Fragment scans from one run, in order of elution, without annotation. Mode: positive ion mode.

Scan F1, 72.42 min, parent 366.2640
         质荷比         相对强度
=========================
    348.2173         1000
    321.2968          676
    109.1010          602
    238.0309          588
    124.9289          544
    190.2448          475

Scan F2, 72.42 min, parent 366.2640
         质荷比         相对强度
=========================
    348.2946         1000
    349.3236          821
    309.2031          601
    331.3717          292
    306.2918          287
    330.3770          206
    307.2332          188
    340.1931          123
    266.7977          105
    323.2820           88

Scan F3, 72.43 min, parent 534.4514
         质荷比         相对强度
=========================
    109.1019         1000
     97.1011          938

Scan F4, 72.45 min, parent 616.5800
         质荷比         相对强度
=========================
    616.5807         1000
    615.5679          334
    616.3707            8
    616.7864            7
    616.8334            7
    616.3235            7
    616.2784            6
    616.7382            6
    616.8788            6
    616.1873            6

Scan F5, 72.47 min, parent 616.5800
         质荷比         相对强度
=========================
    599.7106         1000
    598.7833          845
    597.8259          205

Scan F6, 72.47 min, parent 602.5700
         质荷比         相对强度
=========================
    602.5660         1000
    601.5529          316
    601.6682            9
    602.7699            9
    602.7261            8
    602.8588            8
    602.3664            7
    602.8159            7
    602.3234            7
    602.9938            6

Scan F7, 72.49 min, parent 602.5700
         质荷比         相对强度
=========================
    585.6609         1000
    584.7462          792
    583.7917          313

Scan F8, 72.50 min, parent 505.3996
         质荷比         相对强度
=========================
    109.1013         1000
     95.0859          879
    183.1160          856
    169.1017          821
    111.1168          789
    123.1170          658
    108.0444          614
    155.0860          564
    211.1506          535
    205.0813          417

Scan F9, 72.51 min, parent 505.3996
         质荷比         相对强度
=========================
    487.5333         1000
    488.4537          159
    445.4051          131
    447.3221           96
    463.5150           81
    323.2908           75
    497.1872           71
    435.5268           70
    421.4169           67
    407.4869           62

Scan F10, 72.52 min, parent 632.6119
         质荷比         相对强度
=========================
    632.6124         1000
    631.6010          339
    632.8333            7
    632.3531            7
    632.4056            6
    632.8834            6
    632.7900            6
    632.9292            6
    632.3064            6
    632.2579            5

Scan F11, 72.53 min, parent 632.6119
         质荷比         相对强度
=========================
    615.7433         1000
    614.7903          958

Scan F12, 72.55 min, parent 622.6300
         质荷比         相对强度
=========================
    622.6278         1000
    621.6159          425
    621.4990           10
    622.8018            7
    622.4095            7
    622.8939            6
    622.9413            6
    622.8544            6
    623.0352            5

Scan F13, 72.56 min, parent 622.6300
         质荷比         相对强度
=========================
    604.7272         1000
    605.7000          924

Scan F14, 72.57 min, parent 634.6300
         质荷比         相对强度
=========================
    634.6273         1000
    633.6157          393
    634.4000            6
    634.8855            6
    634.7998            6
    634.8298            6
    634.3079            6
    634.3540            6

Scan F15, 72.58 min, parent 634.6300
         质荷比         相对强度
=========================
    617.6482         1000
    616.7506          466

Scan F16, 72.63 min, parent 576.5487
         质荷比         相对强度
=========================
    576.5496         1000
     95.0857            6

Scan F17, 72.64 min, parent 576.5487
         质荷比         相对强度
=========================
    559.5965         1000
    558.6456          653
    557.7302          334

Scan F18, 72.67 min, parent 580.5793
         质荷比         相对强度
=========================
    562.7023         1000
    563.6290          939
    239.2372          805
    267.3369          628
    561.8157          490

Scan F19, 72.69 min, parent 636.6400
         质荷比         相对强度
=========================
    636.6433         1000
    635.6317          475
    636.8234            8
    636.8721            7
    636.9193            7
    636.9677            7
    637.0165            6
    636.4168            5
    637.0657            5
    637.1130            5

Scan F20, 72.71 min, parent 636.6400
         质荷比         相对强度
=========================
    618.7513         1000
    619.7380          967

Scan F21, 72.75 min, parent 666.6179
         质荷比         相对强度
=========================
    311.2940         1000
    648.6585          452
    109.1011          264
     97.1012          215

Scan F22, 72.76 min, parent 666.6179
         质荷比         相对强度
=========================
    648.6243         1000
    649.6652          951
    610.4802          387
    631.6851          150
    311.3383          113
    609.5317          108
    608.5759           88
    554.4322           83

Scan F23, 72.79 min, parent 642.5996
         质荷比         相对强度
=========================
    642.5975         1000
    109.1011            7

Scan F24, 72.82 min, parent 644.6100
         质荷比         相对强度
=========================
    644.6127         1000
    643.6002          352
    644.3943            8
    644.3446            7
    644.7910            7
    644.8404            7
    644.8887            7
    644.2964            6
    644.9380            6
    644.9878            6

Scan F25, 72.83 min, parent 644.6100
         质荷比         相对强度
=========================
    627.7342         1000
    626.8850          683
    626.1483          197
    586.6141           93

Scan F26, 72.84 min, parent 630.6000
         质荷比         相对强度
=========================
    630.5969         1000
    629.5839          325
    630.3845            8
    630.2904            7
    630.7723            6
    630.8652            6
    630.8196            6
    630.2454            6
    630.9141            5

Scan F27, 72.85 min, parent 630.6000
         质荷比         相对强度
=========================
    613.7176         1000
    612.6691          832

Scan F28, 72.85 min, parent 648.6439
         质荷比         相对强度
=========================
    648.6427         1000
    647.6317          420
    648.3718            9
    648.8669            7
    648.3180            7
    648.9171            6
    648.8185            6
    648.9678            6
    648.2191            6
    648.2673            6

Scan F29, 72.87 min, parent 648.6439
         质荷比         相对强度
=========================
    630.8151         1000
    631.8803          967

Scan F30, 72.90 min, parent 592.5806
         质荷比         相对强度
=========================
    592.5813         1000
    591.5699          377
    592.6963            9
    592.8233            6
    592.3583            5
    592.3083            5
    592.7721            5

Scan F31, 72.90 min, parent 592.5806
         质荷比         相对强度
=========================
    574.6031         1000
    575.6587          962

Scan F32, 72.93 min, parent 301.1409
         质荷比         相对强度
=========================
    301.1408         1000
    294.7492           45
    289.1491           44
    277.0460           41
    112.9357           40
     98.0988           33

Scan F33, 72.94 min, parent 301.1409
         质荷比         相对强度
=========================
    283.2278         1000
    241.1903          373
    284.1763          207
    255.2819          171
    259.2218          152
    245.1579          110
    177.1239          106
    191.1830           89
    187.0455           73
    214.0298           70

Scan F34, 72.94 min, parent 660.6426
         质荷比         相对强度
=========================
    660.6430         1000
    659.6323          391
    660.8719            8
    660.9214            7
    660.9742            7
    660.8204            7
    660.4094            7
    659.4904            7
    660.3578            6
    660.3075            6

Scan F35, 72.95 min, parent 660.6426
         质荷比         相对强度
=========================
    643.7548         1000
    642.6755          914
    624.6599          127

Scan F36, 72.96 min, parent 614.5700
         质荷比         相对强度
=========================
    614.5663         1000
    613.5540          283
    613.6429          256
    614.4373            8
    614.7770            8
    614.8243            7
    614.3157            7
    614.3632            7
    614.8690            7
    614.9160            6

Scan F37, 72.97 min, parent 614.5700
         质荷比         相对强度
=========================
    597.6897         1000
    596.7900          624
    595.8811          252
    558.7721           76

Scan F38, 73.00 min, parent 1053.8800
         质荷比         相对强度
=========================
    755.7354         1000
    783.6754          846
    487.4145          752
    419.2493          700
    997.8994          439
    671.5840          419
    757.8789          400
    531.3918          386
    727.6298          385
    431.3451          371

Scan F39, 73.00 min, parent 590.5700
         质荷比         相对强度
=========================
    590.5654         1000
    589.5535          329
    590.3293            7
    590.3752            7
    590.2415            7
    590.8499            7
    590.8073            7
    590.7654            6
    590.2891            6
    590.8945            5

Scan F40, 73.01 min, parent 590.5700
         质荷比         相对强度
=========================
    573.5848         1000
    572.7236          523

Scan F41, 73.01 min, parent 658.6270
         质荷比         相对强度
=========================
    658.6281         1000
    657.6157          388
    658.5017           14
    658.9056            6
    658.3892            6
    658.8455            6
    658.4339            5

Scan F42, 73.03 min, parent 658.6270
         质荷比         相对强度
=========================
    641.7047         1000
    640.8228          717
    639.8889          133
    622.8583           84
    600.6766           70

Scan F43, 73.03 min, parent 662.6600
         质荷比         相对强度
=========================
    662.6585         1000
    661.6460          452
    661.5246           11
    662.4183            6
    662.8596            6
    662.8998            6
    662.9944            5

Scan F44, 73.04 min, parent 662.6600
         质荷比         相对强度
=========================
    645.7354         1000
    644.8128          714

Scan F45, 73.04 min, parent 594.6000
         质荷比         相对强度
=========================
    594.5961         1000
    593.5850          454
    594.3604            7
    594.4080            7
    594.7990            6
    594.3176            6
    594.8420            6
    594.2731            6
    594.8852            6
    594.7576            6

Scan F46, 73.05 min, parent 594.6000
         质荷比         相对强度
=========================
    576.6531         1000
    577.7433          851

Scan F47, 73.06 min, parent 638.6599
         质荷比         相对强度
=========================
    638.6570         1000
    637.6467          550
    638.8868            7
    638.4271            7
    638.9361            7
    638.3803            6
    638.9865            6
    637.3805            6
    638.3326            6
    638.2845            5

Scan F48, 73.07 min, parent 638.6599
         质荷比         相对强度
=========================
    620.7139         1000
    621.7444          597

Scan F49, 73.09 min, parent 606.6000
         质荷比         相对强度
=========================
    606.5960         1000
    605.5845          387
    606.3436            7
    606.7953            7
    606.3860            7
    606.8848            6
    605.4709            6
    606.8367            6
    606.2083            6
    606.2955            6

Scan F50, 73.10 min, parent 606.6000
         质荷比         相对强度
=========================
    589.6751         1000
    588.6588          601
    267.3222          191

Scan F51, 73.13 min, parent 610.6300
         质荷比         相对强度
=========================
    355.1329         1000
    593.6193          268
    592.7234          233
    356.1653          183
    591.8731          122
    371.2166           90

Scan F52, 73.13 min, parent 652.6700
         质荷比         相对强度
=========================
    652.6732         1000
    651.6626          599
    652.9084            7
    652.9566            7
    652.8582            7
    652.4587            7
    652.3528            7
    652.4070            7
    653.0076            6
    651.4467            6

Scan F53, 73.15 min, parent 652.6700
         质荷比         相对强度
=========================
    634.7443         1000
    635.7292          898

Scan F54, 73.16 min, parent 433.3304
         质荷比         相对强度
=========================
     98.9843         1000
    149.0233          219
    210.9498          167
    208.9527          151
    123.1174           31
    109.1009           30
     95.0857           26

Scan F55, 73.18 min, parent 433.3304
         质荷比         相对强度
=========================
    275.2181         1000
    289.2290          998
    141.1041          830
    127.1180          717
    321.0063          653
    415.3611          630
    323.0402          551
     85.1089          379
    416.3413          360
    149.0740          242

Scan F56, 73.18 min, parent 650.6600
         质荷比         相对强度
=========================
    650.6581         1000
    649.6465          490
    650.3942            7
    650.3446            6
    650.4458            6
    650.8899            6
    650.2943            6
    650.2433            5

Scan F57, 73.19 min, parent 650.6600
         质荷比         相对强度
=========================
    632.7410         1000
    633.7478          920

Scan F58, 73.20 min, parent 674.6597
         质荷比         相对强度
=========================
    674.6592         1000
    673.6472          428
    674.4254            7
    674.3196            7
    674.9024            7
    673.5104            6
    674.9554            6
    674.8558            6
    675.0101            5
    673.3151            5

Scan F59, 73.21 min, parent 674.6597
         质荷比         相对强度
=========================
    657.7509         1000
    656.7786          694
    655.9028          179

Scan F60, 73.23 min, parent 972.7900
         质荷比         相对强度
=========================
    651.6378         1000
    650.6475          477
    649.6564          389
    956.0184          111
    675.7567           89
    955.0239           83
    673.7641           76
    601.6163           68
    701.7878           68
    648.6272           65

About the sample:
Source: Mus musculus; MERS coronavirus
Acquired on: LTQ Orbitrap Velos
Study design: Lipidomics of lungs from hDPP4 transgenic mice infected with mouse-adapted icMERS-CoV at two doses, compared with mock-infected controls, sampled on days 2, 4 and 7. The study is part of a multi-omics compendium of host responses to viral infection.
This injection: material: lung; dose: 5x10^4 pfu; method: lipidomics LC-MS/MS positive mode, LTQ Orbitrap Velos, HSS T3; time: day 7; treatment: icMERS-CoV MA1 infection, 5x10^4 pfu; strain: C57BL/6J-hDPP4
Dataset: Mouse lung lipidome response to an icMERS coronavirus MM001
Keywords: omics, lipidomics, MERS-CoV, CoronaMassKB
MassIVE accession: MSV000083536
